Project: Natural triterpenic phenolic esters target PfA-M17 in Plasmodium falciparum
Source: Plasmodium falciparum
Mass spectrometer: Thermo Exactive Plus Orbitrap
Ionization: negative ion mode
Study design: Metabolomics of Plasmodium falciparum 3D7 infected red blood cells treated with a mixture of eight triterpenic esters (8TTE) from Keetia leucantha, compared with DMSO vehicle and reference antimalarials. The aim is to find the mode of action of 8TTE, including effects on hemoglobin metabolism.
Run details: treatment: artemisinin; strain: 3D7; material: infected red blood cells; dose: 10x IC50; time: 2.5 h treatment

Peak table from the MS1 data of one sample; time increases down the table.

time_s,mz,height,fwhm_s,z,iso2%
824,127.585,2.3e6,10,-,-
824,175.019,1.7e6,6,-,-
824,986.401,1.5e6,5,1,-
824,810.438,1.3e6,6,1,-
824,739.391,1.1e6,7,1,-
824,827.373,1.0e6,7,-,-
824,174.947,8.4e5,3,-,-
824,767.422,5.0e5,5,-,-
824,199.956,5.0e5,11,-,-
824,918.029,2.4e6,6,1,9
824,246.061,2.1e6,3,-,-
824,898.419,1.6e6,6,1,-
824,174.964,8.8e5,10,-,-
824,898.921,5.9e5,5,2,-
824,224.023,5.9e5,5,-,-
824,810.940,5.4e5,5,-,-
825,168.990,4.3e6,3,1,-
825,742.066,3.9e6,6,1,6
825,344.954,3.2e6,4,1,2
825,350.909,1.9e6,9,-,-
825,268.131,1.6e6,14,1,-
825,154.998,9.7e5,2,-,-
825,174.972,9.3e5,5,-,-
825,553.339,7.9e5,10,-,-
825,209.058,5.5e5,18,-,-
825,520.917,5.5e5,4,-,-
825,174.966,5.3e5,3,-,-
825,755.757,5.0e5,10,-,-
825,496.941,8.3e5,6,1,-
825,579.794,8.1e5,13,-,-
826,320.977,1.2e6,6,-,-
827,649.996,1.3e6,6,1,-
827,348.972,9.9e5,6,1,24
827,259.056,8.2e5,5,-,-
827,465.357,5.6e5,11,-,-
827,270.128,5.2e5,16,-,-
827,174.980,5.2e5,7,-,-
827,111.008,2.1e6,6,1,-
827,289.067,1.6e6,6,1,-
827,154.998,1.4e6,5,-,-
827,343.006,7.9e5,5,1,-
828,403.831,1.9e6,29,-,-
828,174.941,9.3e5,5,-,-
828,129.019,8.3e5,6,-,-
828,416.059,5.1e5,3,-,-
828,350.910,9.1e5,9,-,-
828,324.050,6.8e5,6,-,-
828,440.131,5.7e5,5,1,-
829,166.975,1.4e6,2,-,-
829,228.051,1.2e6,6,1,-
829,422.025,7.8e5,6,1,-
830,663.084,8.1e5,6,1,-
831,159.066,2.0e6,8,1,-
831,317.098,7.9e5,5,-,-
831,480.041,7.4e5,5,1,-
831,493.062,5.0e5,4,-,-
832,514.951,2.0e6,6,1,-
832,617.979,1.1e6,5,1,-
832,304.078,9.4e5,5,1,-
832,174.892,8.6e5,11,-,-
832,338.988,3.6e6,6,1,29
832,578.957,2.5e6,5,1,4
832,414.043,7.2e5,3,-,-
832,754.920,5.9e5,5,-,-
833,442.016,2.9e6,5,1,-
833,334.957,3.5e6,4,1,-
833,176.935,1.8e6,2,-,-
833,274.165,1.2e6,59,1,-
833,271.056,4.9e5,4,-,-
834,194.927,5.2e6,2,-,-
834,342.938,4.9e6,6,1,3
835,518.902,1.1e6,5,1,-
835,528.862,7.4e5,7,-,-
835,176.925,1.8e6,5,-,-
835,352.899,1.7e6,6,-,-
836,176.935,3.0e6,4,-,-
836,143.071,5.5e5,13,1,-
836,140.967,1.4e6,5,-,-
836,370.890,9.7e5,4,-,-
837,111.081,2.8e6,3,-,-
837,196.922,1.7e6,6,-,-
837,624.850,1.6e6,5,-,-
837,341.063,6.6e5,5,1,-
837,155.071,2.1e6,3,-,-
837,136.076,9.0e5,15,-,-
837,270.976,6.3e5,7,-,-
838,111.081,3.7e6,2,-,-
838,273.072,9.6e5,10,1,-
838,203.055,6.8e5,6,1,-
839,141.016,8.0e5,13,-,-
839,289.067,6.2e5,6,-,-
839,174.960,2.1e6,7,-,-
840,174.952,2.5e6,4,-,-
840,131.071,2.1e6,9,1,-
840,347.170,2.0e6,5,1,-
840,350.931,6.1e5,10,-,-
840,174.973,5.2e5,3,-,-
840,174.952,2.9e6,6,-,-
840,141.055,1.1e6,7,1,-
840,158.118,1.0e6,6,-,-
840,154.965,7.6e5,5,-,-
840,558.063,7.6e5,5,1,-
840,208.061,7.0e5,5,1,-
840,350.908,6.3e5,10,-,-
841,274.056,6.4e5,5,-,-
842,111.081,4.0e6,3,-,-
842,175.096,2.6e6,2,-,-
842,401.050,1.2e6,6,1,-
842,299.233,5.6e5,11,-,-
842,174.962,5.4e5,3,-,-
843,548.865,8.6e5,10,-,-
843,479.046,8.9e5,5,1,-
844,372.902,1.1e6,75,-,-
844,196.975,6.9e5,5,-,-
845,303.082,4.3e6,7,1,-
845,156.074,4.2e6,6,1,-
846,302.233,4.2e6,8,1,-
847,161.081,2.7e6,7,1,-
847,598.050,1.2e6,5,1,-
847,415.353,5.2e6,10,1,3
847,391.309,1.6e6,10,1,28
847,246.170,6.4e5,47,1,-
848,218.139,3.8e6,21,1,-
848,273.109,5.2e5,5,1,-
848,248.023,2.3e6,2,-,-
849,628.915,8.5e5,6,1,-
849,427.018,5.1e5,6,-,-
849,452.951,4.0e6,5,1,4
849,277.991,2.6e6,5,1,-
849,777.948,1.6e6,5,1,6
849,853.049,6.7e5,4,1,-
849,704.016,6.6e5,4,1,-
850,248.023,2.9e6,3,1,5
852,143.035,5.0e6,2,-,-
852,355.259,2.4e6,11,1,-
852,158.118,1.6e6,28,1,-
853,378.097,1.5e6,6,1,-
853,401.014,1.2e6,5,1,-
853,268.191,7.4e5,11,1,-
855,303.083,9.0e5,5,1,-
855,377.134,6.7e5,6,1,-
855,175.097,2.2e6,4,-,-
855,182.988,2.1e6,5,-,-
855,260.149,1.3e6,23,1,-
856,345.239,1.5e6,33,1,-
856,200.129,5.6e5,12,1,-
857,196.938,1.2e6,75,-,-
857,159.066,8.7e5,39,-,-
858,481.008,8.8e5,6,1,-
859,182.988,3.2e6,3,-,-
861,226.996,1.2e6,6,-,-
862,233.029,5.8e5,5,1,-
862,182.988,3.8e6,3,-,-
862,272.222,8.3e5,8,1,-
862,410.026,7.9e5,5,1,-
863,341.038,2.5e6,5,1,-
863,191.019,4.9e6,4,-,-
863,304.176,2.3e6,9,1,-
863,280.131,9.8e5,11,1,31
863,158.082,5.7e5,7,-,-
863,112.985,5.7e5,27,-,-
864,286.238,3.7e6,8,1,-
864,362.616,6.1e5,6,2,-
865,243.009,6.6e5,23,-,-
865,224.056,6.3e5,5,-,-
865,212.980,5.0e5,5,-,-
866,284.222,1.4e6,8,1,-
866,215.176,9.9e5,12,-,-
867,457.602,6.8e5,6,2,-
867,464.097,6.1e5,5,1,-
868,462.066,5.2e5,5,1,-
868,173.081,4.8e6,9,-,-
869,172.098,3.6e6,5,1,-
869,329.280,1.1e6,25,1,-
869,127.076,1.1e6,40,1,-
870,129.055,1.9e6,6,1,-
871,212.129,5.8e5,19,1,-
871,496.025,1.3e6,5,1,-
871,302.051,1.2e6,5,1,-
871,401.337,9.6e5,15,1,-
872,156.102,2.2e6,5,-,-
873,481.008,1.1e6,6,1,-
873,174.960,6.6e5,29,-,-
874,217.071,4.8e6,4,1,2
874,174.960,9.9e5,37,-,-
874,170.118,7.6e5,48,-,-
874,344.243,7.1e5,21,-,-
874,268.131,1.7e6,20,-,-
874,224.056,9.8e5,5,1,-
875,228.196,1.7e6,43,-,-
876,191.092,4.1e6,7,-,-
876,233.102,1.8e6,59,-,-
876,369.589,1.2e6,6,2,-
877,331.259,6.6e5,9,1,-
877,256.228,6.4e5,8,1,-
877,187.061,7.7e5,6,1,-
878,268.131,2.7e6,9,1,-
879,292.176,1.0e6,12,1,-
879,264.136,8.1e5,14,1,-
879,169.048,7.0e5,49,1,-
879,270.985,5.5e5,5,-,-
879,191.019,3.2e6,16,-,-
879,270.128,9.0e5,10,1,-
881,156.103,4.8e6,14,-,-
881,143.071,2.1e6,8,-,-
882,174.952,6.9e5,9,-,-
883,160.105,4.6e6,2,-,-
883,191.092,3.5e6,16,-,-
883,208.134,1.7e6,9,1,-
883,390.249,5.4e5,6,1,-
884,131.071,9.8e5,6,-,-
884,139.076,7.5e5,6,1,-
884,174.952,6.0e5,3,-,-
885,317.196,6.4e5,6,1,-
886,392.265,1.7e6,7,1,-
886,333.191,8.1e5,7,1,-
886,343.098,7.4e5,7,1,-
886,165.019,2.7e6,2,-,-
886,203.109,1.2e6,8,1,39
886,404.264,9.4e5,7,1,-
886,241.105,8.4e5,7,-,-
886,327.198,7.5e5,5,1,-
887,155.071,4.3e6,6,-,-
887,244.155,1.1e6,49,-,-
887,450.081,8.8e5,6,1,-
889,343.259,8.7e5,20,1,-
890,173.081,3.4e6,15,-,-
890,214.181,3.2e6,14,-,-
890,171.066,1.1e6,6,1,-
890,286.238,3.0e6,7,1,-
890,141.017,2.4e6,58,-,-
890,305.196,1.1e6,7,1,-
891,315.180,5.7e5,5,1,-
892,111.081,5.0e6,7,-,-
892,191.019,2.4e6,3,-,-
892,187.097,1.8e6,14,1,11
893,146.090,3.4e6,7,1,-
893,291.181,5.1e5,5,1,-
894,374.254,6.6e5,14,-,-
894,282.207,3.8e6,8,1,-
894,144.066,3.5e6,2,-,-
895,304.552,2.0e6,6,2,-
896,610.111,3.7e6,6,1,7
896,345.275,3.2e6,9,1,-
896,198.113,5.3e5,53,-,-
896,143.071,2.5e6,7,1,21
896,247.118,8.6e5,5,1,-
896,329.244,5.4e5,28,-,-
897,359.124,1.1e6,5,1,-
898,333.191,8.3e5,6,1,-
898,279.106,9.0e5,7,-,-
898,238.071,7.0e5,5,1,-
899,347.170,3.1e6,5,1,-
899,214.181,2.8e6,2,-,-
899,406.244,1.8e6,7,1,-
899,255.084,5.1e5,5,-,-
900,402.249,3.3e6,7,1,3
900,156.946,2.9e6,10,-,-
900,191.092,2.8e6,2,-,-
900,316.212,1.2e6,11,1,-
900,388.270,6.5e5,22,-,-
901,242.212,1.1e6,9,1,-
901,300.181,6.4e5,18,1,-
901,188.092,2.4e6,3,1,-
902,225.113,2.0e6,6,1,-
902,569.958,5.1e5,5,-,-
903,657.940,3.8e6,6,1,4
903,402.010,3.8e6,6,1,2
903,188.092,2.8e6,5,1,-
903,264.136,2.0e6,14,1,33
903,226.144,1.9e6,8,1,-
903,286.165,1.1e6,7,1,17
903,240.484,1.0e6,5,-,-
903,723.468,6.6e5,4,1,-
903,337.034,5.8e5,6,1,-
904,191.092,2.7e6,6,-,-
904,503.958,8.6e5,6,1,-
904,217.071,4.0e6,3,-,-
904,214.181,2.6e6,8,-,-
904,354.983,1.3e6,4,1,-
904,362.602,8.1e5,5,2,-
904,354.922,6.2e5,5,-,-
905,396.993,1.1e6,5,1,-
906,328.248,4.3e6,7,1,2
906,265.954,4.0e6,2,-,-
906,579.025,2.3e6,5,1,4
906,204.123,5.3e5,13,-,-
906,191.019,2.8e6,15,-,-
906,747.934,1.9e6,3,1,-
906,354.973,1.1e6,5,-,-
906,243.171,6.2e5,17,-,-
906,353.029,5.8e5,6,-,-
907,303.192,2.2e6,28,1,-
907,189.076,1.1e6,6,1,-
907,258.207,1.1e6,10,1,-
908,159.066,2.8e6,4,-,-
909,137.024,3.5e6,2,1,-
909,202.108,1.1e6,10,-,-
909,796.868,3.2e6,4,1,7
909,706.873,2.0e6,6,1,6
909,171.066,1.8e6,7,1,-
909,982.082,1.1e6,4,1,17
909,246.941,6.9e5,7,-,-
910,184.985,2.0e6,6,-,-
910,241.318,1.9e6,6,-,-
910,998.076,5.2e5,5,1,-
910,159.066,2.9e6,9,-,-
910,191.019,2.5e6,3,-,-
910,290.947,2.0e6,7,-,-
910,278.966,5.3e5,9,-,-
911,170.082,1.2e6,2,-,-
911,552.892,1.1e6,7,-,-
911,362.928,5.7e5,9,-,-
912,145.086,4.5e6,4,-,-
912,732.118,3.4e6,7,1,7
912,111.081,2.5e6,11,-,-
912,264.961,1.4e6,8,-,-
912,264.834,6.7e5,9,-,-
912,265.007,5.1e5,2,-,-
912,272.222,5.8e5,9,-,-
913,191.019,3.2e6,3,-,-
913,286.933,2.2e6,10,1,-
913,203.092,1.0e6,7,1,-
913,200.129,7.7e5,9,1,-
914,185.081,4.2e6,2,-,-
914,191.092,2.9e6,3,-,-
914,302.233,1.1e6,11,1,-
914,258.098,5.9e5,5,1,-
914,350.920,2.2e6,6,-,-
914,141.016,1.1e6,11,-,-
914,121.029,6.3e5,11,-,-
914,638.029,5.7e5,5,1,-
915,156.945,2.5e6,21,-,-
915,287.197,9.8e5,7,1,-
915,162.982,8.5e5,5,-,-
915,256.228,8.3e5,10,1,-
915,318.511,5.1e5,4,-,-
916,388.944,4.3e6,5,1,3
916,697.945,5.6e5,4,-,-
916,395.548,5.6e5,6,2,-
916,191.019,3.2e6,16,-,-
916,260.487,2.0e6,5,1,-
917,658.924,1.5e6,3,1,-
917,504.942,1.2e6,5,-,-
917,142.123,1.1e6,8,1,-
917,418.954,1.1e6,6,-,-
917,141.092,7.9e5,20,1,-
917,400.943,3.5e6,5,1,3
917,199.968,1.4e6,5,-,-
917,172.097,1.3e6,10,1,-
917,241.478,7.9e5,5,2,-
918,723.191,2.0e6,6,1,6
918,744.082,1.1e6,5,1,7
918,860.132,7.6e5,5,1,-
918,298.238,5.9e5,6,1,-
918,284.222,4.1e6,6,1,-
918,371.537,1.9e6,5,2,-
918,391.309,1.2e6,10,1,35
918,300.217,1.0e6,6,1,-
918,684.168,8.0e5,5,1,-
919,428.130,6.3e5,8,-,-
920,244.154,4.4e6,7,1,-
920,246.941,3.2e6,6,1,-
920,482.945,1.1e6,6,-,-
920,681.950,8.5e5,9,1,-
920,715.193,4.9e5,4,-,-
921,246.170,3.6e6,2,-,-
921,191.092,2.8e6,7,-,-
921,397.306,1.3e6,17,1,-
921,158.922,5.6e5,6,-,-
922,274.165,3.8e6,18,-,-
922,252.991,1.6e6,7,2,-
922,126.500,6.1e5,7,-,-
923,191.092,2.7e6,9,-,-
923,244.191,6.5e5,11,-,-
924,270.207,2.4e6,11,1,-
924,415.353,2.0e6,15,-,-
924,186.113,1.4e6,11,1,-
924,883.159,1.3e6,11,1,-
924,258.134,6.4e5,9,1,-
924,214.181,2.9e6,17,-,-
924,275.169,5.4e5,18,-,-
925,296.186,2.0e6,7,1,-
925,366.927,1.2e6,8,-,-
925,290.160,9.6e5,7,1,-
925,506.002,1.4e6,9,1,-
925,401.014,1.3e6,6,1,-
925,325.601,9.4e5,7,2,-
925,416.356,5.3e5,15,-,-
925,230.175,5.0e5,13,-,-
926,200.092,1.2e6,6,1,-
926,286.165,2.2e6,9,1,-
927,282.147,5.0e6,5,-,-
927,238.071,8.3e5,5,1,-
927,239.987,5.1e5,6,-,-
928,306.191,5.2e6,9,1,-
928,226.144,3.7e6,7,1,-
928,292.176,9.4e5,9,1,-
928,527.969,9.2e5,18,1,-
928,230.139,8.4e5,8,-,-
